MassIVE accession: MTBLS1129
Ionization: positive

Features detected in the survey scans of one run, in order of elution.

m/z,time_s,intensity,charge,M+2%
564.339,488,5.7e3,-,-
349.183,488,5.5e3,-,-
774.541,488,5.1e3,-,-
820.524,488,3.4e4,1,29
808.867,488,3.3e4,1,-
625.390,488,3.0e4,1,-
666.482,488,2.9e4,1,18
780.833,488,2.5e4,1,-
741.540,488,2.5e4,1,-
681.577,488,2.3e4,1,9
805.064,488,2.3e4,-,-
783.212,488,2.1e4,1,-
793.565,488,2.1e4,-,-
816.585,488,1.9e4,1,-
764.553,488,1.7e4,1,-
742.556,488,1.7e4,1,-
465.234,488,1.7e4,1,-
876.566,488,1.6e4,1,-
818.598,488,1.6e4,1,-
469.230,488,1.2e4,-,-
721.475,488,1.1e4,-,-
824.539,488,1.0e4,-,-
898.549,488,1.0e4,1,21
447.248,488,9.8e3,1,-
772.506,488,9.6e3,1,-
840.581,488,9.4e3,1,-
799.524,488,8.5e3,1,-
599.502,488,7.6e3,1,-
481.261,488,7.4e3,1,-
327.225,488,6.8e3,-,-
726.043,488,6.6e3,-,-
837.669,488,6.1e3,1,-
877.568,488,6.0e3,1,-
337.103,488,5.0e3,-,-
581.365,489,4.0e4,1,7
834.599,489,3.7e4,-,-
405.261,489,3.6e4,-,-
745.478,489,3.4e4,1,25
461.264,489,3.1e4,1,-
856.576,489,3.1e4,1,-
740.551,489,2.9e4,-,-
753.582,489,2.7e4,-,-
854.564,489,2.4e4,1,-
835.658,489,2.2e4,-,-
651.566,489,1.7e4,1,-
701.557,489,1.6e4,1,-
848.538,489,1.4e4,1,-
836.613,489,1.3e4,-,-
563.232,489,1.2e4,-,-
511.219,489,8.3e3,1,-
749.515,489,7.7e3,-,-
830.858,489,6.8e3,-,-
709.499,489,5.6e3,1,-
339.288,489,2.2e4,1,-
771.499,489,1.1e4,-,-
301.074,489,1.1e4,1,-
378.208,489,8.6e3,1,-
481.266,489,8.3e3,1,-
639.494,489,7.1e3,1,-
586.418,489,6.6e3,-,-
305.156,489,6.5e3,-,-
722.501,489,5.3e3,-,-
357.137,489,8.8e3,-,-
169.025,489,7.8e3,-,-
261.130,490,8.9e3,-,-
359.243,490,7.8e3,-,-
450.290,490,1.2e4,-,-
283.261,490,6.0e3,-,-
719.631,490,1.3e4,1,15
359.238,490,8.0e3,-,-
512.504,491,6.7e3,1,-
220.023,491,5.4e3,-,-
383.203,492,1.2e4,1,-
494.569,492,1.0e4,-,-
310.310,493,2.9e4,1,-
351.287,493,1.5e4,1,-
788.607,493,1.7e4,-,-
285.297,493,6.7e3,-,-
284.295,493,3.7e4,1,-
196.314,493,6.8e3,-,-
199.036,493,6.3e3,-,-
734.565,493,5.6e3,-,-
194.153,494,1.9e4,-,-
750.538,494,5.1e3,1,-
166.101,494,6.4e3,-,-
789.627,495,6.4e3,-,-
621.439,496,1.0e4,1,-
354.283,496,7.8e3,-,-
185.114,496,6.9e3,-,-
767.573,496,8.8e3,-,-
336.325,497,1.2e4,-,-
359.239,498,8.3e3,-,-
217.104,498,9.2e3,-,-
166.103,498,7.7e3,-,-
434.271,498,5.4e3,-,-
406.267,498,6.6e3,-,-
136.021,498,6.5e3,-,-
472.361,498,6.0e3,-,-
428.332,499,6.0e3,-,-
149.081,499,6.0e3,-,-
428.336,499,6.0e3,-,-
236.070,500,6.7e3,-,-
744.584,500,7.8e3,-,-
357.137,501,8.7e3,-,-
341.303,502,2.7e4,1,-
312.090,502,6.1e3,1,24
685.434,502,1.3e4,1,11
425.214,502,8.9e3,-,-
708.504,503,1.8e4,-,-
474.264,503,5.8e3,-,-
406.264,503,6.3e3,-,-
236.073,503,6.8e3,-,-
663.453,504,2.4e4,-,-
709.508,504,8.1e3,-,-
428.340,504,5.0e3,-,-
522.597,505,1.4e4,1,9
299.140,505,3.4e4,1,-
584.260,505,1.5e4,-,-
607.250,505,8.0e3,-,-
585.271,505,1.3e4,-,-
607.256,505,8.2e3,-,-
585.265,506,1.2e4,-,-
217.104,506,9.0e3,-,-
754.535,506,8.7e3,-,-
118.122,506,8.1e3,-,-
732.555,508,2.9e4,1,-
737.517,508,5.9e3,1,-
118.064,508,8.3e3,-,-
688.532,509,1.9e4,1,11
693.490,509,9.6e3,1,9
644.508,510,2.2e4,1,9
649.464,510,1.7e4,1,8
209.200,510,2.3e4,-,-
284.290,510,2.0e4,-,-
332.332,510,1.7e4,-,-
280.092,510,1.0e4,-,-
167.992,510,7.2e3,-,-
708.503,511,1.2e4,-,-
561.413,511,3.5e4,1,6
605.437,511,2.9e4,1,-
600.484,511,2.3e4,-,-
556.456,511,2.0e4,1,6
229.140,511,1.1e4,-,-
577.411,511,7.7e3,-,-
427.304,511,7.1e3,-,-
236.073,511,6.7e3,1,-
584.486,511,6.6e3,1,-
517.386,511,2.5e4,1,-
512.428,511,6.9e3,1,10
540.465,511,5.4e3,1,-
754.535,513,1.0e4,-,-
625.390,515,6.8e3,-,-
166.107,515,6.9e3,-,-
413.474,515,1.7e4,-,-
149.023,515,1.5e4,-,-
429.243,515,5.5e3,1,13
261.133,516,7.9e3,-,-
261.130,517,7.8e3,-,-
248.055,517,5.1e3,-,-
550.628,518,9.6e3,1,-
401.342,518,5.0e3,1,-
220.023,519,6.3e3,-,-
459.302,520,8.0e3,1,-
125.082,521,2.1e4,-,-
810.597,522,5.8e3,-,-
234.040,522,2.2e4,-,-
236.070,524,5.0e3,1,-
321.314,525,7.8e3,1,-
125.085,528,2.3e4,-,-
166.107,529,6.3e3,-,-
312.326,530,1.2e4,1,-
357.140,530,5.1e3,-,-
217.107,531,7.2e3,-,-
520.508,532,1.4e4,1,-
166.104,532,6.6e3,-,-
441.296,532,5.2e3,1,-
560.500,532,6.5e3,1,11
261.130,534,5.9e3,-,-
284.293,540,2.0e4,-,-
336.187,540,1.4e4,-,-
478.331,540,8.8e3,-,-
316.929,540,8.1e3,-,-
140.998,540,7.6e3,-,-
125.083,541,2.3e4,-,-
217.104,546,7.1e3,-,-
220.026,546,5.2e3,-,-
217.107,552,6.5e3,-,-
806.562,555,5.5e3,-,-
261.130,562,7.8e3,-,-
405.260,564,8.1e3,-,-
429.370,566,5.5e3,-,-
209.200,570,2.5e4,-,-
284.292,570,1.8e4,-,-
393.211,570,1.1e4,-,-
140.998,570,1.0e4,-,-
312.321,570,7.0e3,-,-
167.990,570,5.7e3,-,-
147.931,571,2.0e4,-,-
236.073,571,5.2e3,-,-
125.084,571,2.6e4,-,-
149.931,571,1.8e4,-,-
217.104,571,9.3e3,-,-
761.583,571,7.2e3,1,-
781.551,571,5.4e3,-,-
783.563,571,5.0e3,-,-
185.114,572,6.1e3,-,-
217.107,572,1.1e4,-,-
553.387,573,2.3e4,1,11
531.404,573,1.3e4,-,-
581.362,573,6.4e3,-,-
532.383,575,7.3e3,-,-
229.139,575,9.0e3,-,-
217.104,576,1.0e4,-,-
405.259,578,1.1e4,-,-
581.364,580,6.6e3,-,-
166.104,580,7.8e3,-,-
236.070,580,5.0e3,-,-
429.372,584,5.9e3,1,-
123.091,585,1.5e4,-,-
759.569,586,5.2e3,-,-
416.363,592,9.1e3,1,5
415.355,592,5.0e3,-,-
405.261,596,1.0e4,1,-
808.582,599,7.6e3,-,-
220.023,599,6.3e3,-,-
209.200,600,2.6e4,-,-
332.331,600,1.8e4,-,-
338.342,600,1.4e4,-,-
393.208,600,1.0e4,-,-
280.093,600,8.5e3,-,-
236.070,601,7.3e3,-,-
581.360,601,6.5e3,-,-
149.081,601,5.9e3,-,-
810.596,602,5.1e3,-,-
361.234,602,5.1e3,-,-
761.585,602,7.6e3,-,-
217.104,603,1.1e4,-,-
229.139,603,9.1e3,-,-
810.591,605,5.3e3,-,-
220.026,607,5.7e3,-,-
558.485,607,9.5e3,1,-
518.491,607,6.6e3,1,-
229.139,608,8.9e3,-,-
581.368,609,6.1e3,-,-
125.085,611,2.6e4,-,-
359.240,612,5.6e3,-,-
229.142,613,8.9e3,-,-
217.107,615,1.1e4,-,-
229.142,615,8.6e3,-,-
229.142,622,7.6e3,-,-
217.104,622,1.1e4,-,-
229.139,624,8.8e3,-,-
166.107,625,7.9e3,-,-
234.040,628,2.0e4,-,-
220.023,629,6.9e3,-,-
125.082,629,1.9e4,-,-
810.590,629,7.4e3,-,-
140.998,630,1.1e4,-,-
393.211,630,9.4e3,-,-
338.340,630,9.2e3,-,-
138.102,631,1.1e4,-,-
111.091,631,2.0e4,1,-
150.102,631,8.7e3,-,-
109.075,631,7.8e3,-,-
166.105,631,1.3e4,-,-
125.086,632,3.7e4,-,-
97.075,632,1.2e4,-,-
100.111,633,5.1e3,-,-
185.114,634,1.1e4,-,-
236.070,634,1.3e4,-,-
326.879,634,5.5e3,1,-
149.929,635,1.3e4,-,-
532.384,635,1.0e4,-,-
301.074,635,8.5e3,-,-
425.213,635,5.5e3,-,-
488.357,635,5.3e3,-,-
118.121,635,3.5e4,-,-
106.059,635,3.2e4,1,-
361.234,635,2.3e4,-,-
166.108,635,2.0e4,-,-
359.240,635,2.0e4,1,-
145.263,635,1.7e4,-,-
441.236,635,1.7e4,1,9
121.965,635,1.6e4,-,-
713.439,635,1.0e4,1,-
218.148,635,8.4e3,-,-
123.962,635,7.5e3,-,-
620.433,635,7.1e3,-,-
447.901,635,5.7e3,-,-
191.127,635,5.3e3,-,-
177.112,635,5.2e3,-,-
254.138,635,5.2e3,-,-
261.130,635,3.7e4,-,-
463.218,635,3.4e4,1,-
158.963,635,3.0e4,-,-
669.416,635,2.8e4,1,-
217.104,635,2.2e4,-,-
148.086,635,1.8e4,-,-
576.410,635,1.3e4,-,-
110.071,635,9.6e3,-,-
189.113,635,9.0e3,-,-
162.101,635,6.6e3,-,-
204.123,635,6.5e3,-,-
305.156,636,3.6e4,1,-
362.924,636,3.1e4,1,-
666.484,636,2.0e4,-,-
702.861,636,2.0e4,-,-
865.511,636,5.0e3,-,-
816.583,636,3.1e4,1,-
741.536,636,2.8e4,-,-
964.536,636,2.3e4,-,-
830.563,636,2.1e4,-,-
524.277,636,1.5e4,-,-
747.493,636,1.1e4,-,-
764.553,636,3.6e4,1,-
474.833,636,3.3e4,-,-
828.540,636,2.8e4,1,-
232.927,636,2.7e4,-,-
784.866,636,2.2e4,-,-
273.914,636,2.1e4,-,-
818.592,636,2.0e4,-,-
802.524,636,2.0e4,1,-
703.844,636,1.9e4,-,-
849.538,636,1.7e4,-,-
740.535,636,1.3e4,-,-
894.540,636,1.1e4,-,-
218.908,636,9.9e3,-,-
866.517,636,8.3e3,-,-
709.582,636,7.3e3,-,-
392.782,636,4.2e4,2,-
751.046,636,4.1e4,2,-
362.240,636,4.1e4,-,-
463.741,636,4.1e4,2,-
836.611,636,3.9e4,1,28
842.524,636,3.6e4,1,-
502.324,636,3.6e4,1,-
742.566,636,3.6e4,-,-
776.558,636,3.6e4,-,-
198.938,636,3.3e4,-,-
405.789,636,3.0e4,1,-
870.548,636,3.0e4,-,-
815.698,636,2.7e4,1,-
777.552,636,2.6e4,-,-
339.220,636,2.4e4,-,-
764.056,636,2.3e4,1,61
390.771,636,2.1e4,2,-
797.629,636,2.0e4,-,-
786.072,636,2.0e4,-,-
385.282,636,1.9e4,-,-
806.090,636,1.8e4,1,-
785.076,636,1.8e4,-,-
364.262,636,1.7e4,-,-
346.257,636,1.7e4,-,-
158.926,636,1.7e4,-,-
717.586,636,1.7e4,-,-
456.759,636,1.6e4,2,-
529.720,636,1.5e4,-,-
800.526,636,1.5e4,1,-
743.595,636,1.5e4,-,-
791.055,636,1.5e4,-,-
361.271,636,1.4e4,-,-
386.761,636,1.4e4,-,-
544.339,636,1.2e4,-,-
611.539,636,1.2e4,-,-
856.569,636,1.1e4,-,-
384.778,636,1.0e4,-,-
478.762,636,1.0e4,-,-
716.521,636,1.0e4,-,-
822.647,636,9.4e3,-,-
223.987,636,9.4e3,-,-
423.763,636,8.8e3,-,-
492.340,636,8.5e3,-,-
784.075,636,8.5e3,-,-
520.341,636,8.5e3,-,-
729.589,636,8.4e3,-,-
798.083,636,8.0e3,-,-
373.269,636,8.0e3,-,-
528.720,636,7.8e3,-,-
738.531,636,7.3e3,-,-
422.240,636,6.9e3,-,-
500.279,636,5.9e3,-,-
362.233,637,3.4e4,-,-
763.610,637,3.3e4,-,-
426.318,637,3.0e4,1,-
410.760,637,3.0e4,2,-
702.543,637,2.9e4,-,-
404.788,637,2.8e4,2,-
603.535,637,2.7e4,1,-
395.757,637,2.5e4,2,-
577.517,637,2.3e4,1,-
380.265,637,2.2e4,-,-
805.067,637,1.8e4,-,-
337.202,637,1.7e4,-,-
575.505,637,1.6e4,1,-
336.218,637,1.6e4,-,-
381.739,637,1.5e4,-,-
394.754,637,1.4e4,-,-
242.913,637,1.4e4,-,-
730.590,637,1.4e4,-,-
408.775,637,1.4e4,-,-
